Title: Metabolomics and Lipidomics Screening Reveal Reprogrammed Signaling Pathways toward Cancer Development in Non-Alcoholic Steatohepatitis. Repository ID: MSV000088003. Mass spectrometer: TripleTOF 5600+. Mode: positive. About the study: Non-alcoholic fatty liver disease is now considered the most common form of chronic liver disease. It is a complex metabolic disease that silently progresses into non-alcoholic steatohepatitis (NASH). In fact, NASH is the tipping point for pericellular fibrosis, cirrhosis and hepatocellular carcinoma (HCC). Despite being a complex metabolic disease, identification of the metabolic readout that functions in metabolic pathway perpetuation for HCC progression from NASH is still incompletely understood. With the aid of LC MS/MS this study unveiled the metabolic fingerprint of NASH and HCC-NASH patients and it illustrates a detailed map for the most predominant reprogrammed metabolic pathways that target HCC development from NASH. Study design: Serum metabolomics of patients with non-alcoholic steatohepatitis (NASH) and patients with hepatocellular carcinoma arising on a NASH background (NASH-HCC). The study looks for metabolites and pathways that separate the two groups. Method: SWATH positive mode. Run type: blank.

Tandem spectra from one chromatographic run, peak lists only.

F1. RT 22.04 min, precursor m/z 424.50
57.0706 <7>
112.8962 <10>
149.0236 <15>
171.1385 <100>
172.1411 <14>
185.0794 <9>
270.2813 <8>
341.0222 <8>
403.3114 <7>
420.3328 <17>

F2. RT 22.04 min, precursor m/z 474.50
147.0675 <31>
171.1373 <52>
221.0867 <31>
283.1774 <69>
341.0189 <100>
429.0909 <81>
445.1204 <98>
446.1234 <52>
447.1220 <40>
465.3705 <35>

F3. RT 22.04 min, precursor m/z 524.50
147.0658 <23>
270.2794 <34>
281.0539 <100>
282.0522 <28>
327.2030 <56>
415.0345 <21>
503.1133 <31>
508.5821 <32>
519.1472 <25>
522.5952 <31>

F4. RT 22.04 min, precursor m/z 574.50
133.0852 <15>
371.2270 <36>
550.4975 <12>
550.6251 <100>
551.5070 <23>
551.6285 <52>
552.5085 <14>
561.3746 <32>
569.4423 <15>
570.4532 <34>

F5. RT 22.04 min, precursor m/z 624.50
281.0514 <36>
355.0706 <91>
356.0691 <38>
357.0711 <26>
415.2589 <36>
605.4039 <61>
610.1815 <100>
611.1833 <70>
611.3614 <32>
612.1819 <61>

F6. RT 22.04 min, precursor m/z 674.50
425.3227 <19>
429.0896 <24>
551.3267 <16>
607.3929 <19>
656.5313 <23>
658.5248 <19>
663.4502 <85>
664.4576 <35>
670.5427 <23>
672.5259 <100>

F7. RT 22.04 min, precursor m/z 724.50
701.4127 <23>
705.5089 <55>
706.5187 <27>
707.5075 <23>
708.5110 <22>
716.5526 <100>
717.5557 <39>
719.5165 <44>
721.5063 <41>
722.5163 <27>

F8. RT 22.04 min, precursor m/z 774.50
184.0742 <40>
743.6242 <33>
758.2203 <49>
759.2177 <37>
760.2179 <32>
760.5769 <100>
761.5695 <64>
762.6024 <29>
765.5431 <25>
766.5159 <24>

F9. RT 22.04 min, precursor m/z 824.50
603.7083 <92>
800.6149 <99>
801.6595 <71>
802.6583 <87>
803.5811 <87>
804.6082 <100>
807.4762 <98>
810.5791 <86>
812.6066 <95>
817.6927 <84>

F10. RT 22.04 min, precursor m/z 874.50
486.5516 <77>
560.4876 <79>
647.5682 <76>
851.6359 <77>
855.5306 <83>
857.5953 <75>
858.5989 <85>
861.6319 <100>
862.6732 <76>
871.7440 <83>

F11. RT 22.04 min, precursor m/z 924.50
636.4166 <42>
689.4171 <40>
692.3842 <39>
694.3821 <44>
708.3522 <58>
710.3558 <49>
712.3428 <42>
766.3183 <54>
906.2578 <49>
922.0237 <100>

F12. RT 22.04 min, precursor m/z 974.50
696.3832 <59>
710.3607 <75>
840.2437 <58>
858.2119 <84>
860.2221 <53>
916.1708 <100>
918.1599 <48>
932.1559 <48>
960.7723 <84>
968.5763 <60>

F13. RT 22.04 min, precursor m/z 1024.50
710.3442 <42>
1002.7875 <58>
1003.7216 <70>
1006.0771 <86>
1008.0689 <92>
1010.0886 <100>
1012.0527 <50>
1012.5132 <56>
1020.7689 <42>
1022.6781 <48>

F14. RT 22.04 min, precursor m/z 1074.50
988.1016 <54>
990.1128 <45>
1054.2914 <56>
1055.3296 <51>
1061.5366 <41>
1064.3180 <61>
1064.8182 <41>
1065.7191 <41>
1067.6726 <46>
1068.6412 <100>

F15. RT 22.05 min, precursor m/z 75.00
53.0019 <20>
53.0397 <10>
55.0543 <5>
59.0494 <100>
60.0456 <34>
61.0314 <9>
67.0530 <5>
69.0447 <29>
70.0654 <13>
72.0439 <6>

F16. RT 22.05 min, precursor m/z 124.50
59.0487 <100>
65.0388 <37>
73.0644 <43>
77.0379 <20>
93.0549 <36>
107.0712 <25>
108.0805 <34>
118.0865 <59>
121.0852 <20>
122.0960 <37>

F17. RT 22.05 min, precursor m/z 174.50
57.0704 <10>
73.0646 <21>
102.0918 <15>
112.8981 <12>
135.1066 <15>
149.0238 <31>
156.0824 <13>
158.0998 <12>
158.1545 <100>
159.1581 <15>

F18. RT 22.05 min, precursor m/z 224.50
145.1008 <18>
149.0238 <100>
150.0274 <17>
159.0665 <18>
205.1582 <84>
206.1696 <19>
207.1597 <17>
217.1051 <29>
219.1720 <29>
220.1832 <34>

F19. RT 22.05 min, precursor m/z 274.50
57.0703 <7>
71.0857 <5>
149.0238 <100>
150.0268 <15>
158.1546 <18>
201.0466 <3>
205.0888 <7>
256.3012 <6>
270.2796 <71>
271.2845 <24>

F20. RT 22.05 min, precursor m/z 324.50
112.8945 <14>
139.1111 <12>
185.1165 <27>
241.1797 <20>
270.2786 <23>
304.2986 <11>
312.3620 <100>
313.3648 <30>
315.2560 <27>
319.2911 <11>

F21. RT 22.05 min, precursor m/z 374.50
129.0535 <20>
149.0237 <100>
266.9971 <18>
277.1483 <20>
340.3614 <20>
355.0691 <36>
359.2484 <14>
363.3125 <16>
368.3939 <16>
371.1072 <19>

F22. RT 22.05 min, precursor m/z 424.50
57.0705 <4>
112.8971 <5>
149.0253 <10>
171.1399 <100>
172.1425 <14>
185.1185 <4>
403.3053 <9>
407.3459 <4>
420.3341 <12>
421.3501 <5>

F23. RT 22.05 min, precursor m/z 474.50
171.1390 <55>
221.0910 <29>
283.1776 <69>
341.0211 <87>
342.0172 <38>
343.0231 <24>
429.0881 <54>
445.1216 <100>
446.1292 <34>
464.3605 <25>

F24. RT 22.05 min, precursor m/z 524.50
235.1689 <25>
270.2770 <36>
281.0517 <100>
282.0511 <23>
327.2021 <51>
415.0360 <27>
503.1063 <34>
508.5818 <32>
519.1360 <28>
522.5889 <31>

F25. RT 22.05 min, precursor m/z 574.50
133.0859 <19>
371.2270 <57>
550.6253 <100>
551.5032 <26>
551.6242 <52>
561.3785 <51>
562.3794 <15>
565.5052 <18>
569.4374 <17>
570.4539 <18>

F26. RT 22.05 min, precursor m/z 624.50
281.0523 <28>
355.0705 <86>
356.0731 <33>
605.4039 <60>
607.4634 <28>
610.1846 <100>
611.1861 <73>
611.3643 <29>
612.1791 <60>
614.4863 <24>

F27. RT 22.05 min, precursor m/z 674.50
425.3270 <24>
429.0934 <24>
459.2808 <25>
607.3995 <22>
656.5348 <35>
663.4583 <86>
664.4607 <59>
665.4704 <23>
670.5474 <27>
672.5284 <100>

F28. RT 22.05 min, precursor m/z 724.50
701.4113 <25>
705.5035 <80>
706.4944 <42>
708.5143 <34>
716.5497 <100>
717.5582 <47>
719.5250 <34>
720.5346 <35>
721.5170 <27>
722.5114 <26>

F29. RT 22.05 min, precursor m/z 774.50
184.0726 <37>
743.6296 <31>
758.2262 <62>
759.2354 <41>
759.5346 <27>
760.2207 <39>
760.5816 <100>
761.5898 <58>
762.5494 <39>
763.5486 <29>

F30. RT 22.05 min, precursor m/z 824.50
444.6895 <71>
800.6006 <96>
801.5867 <72>
804.5685 <99>
805.5958 <66>
809.5621 <100>
810.5598 <82>
811.5986 <62>
812.5950 <75>
815.6415 <60>
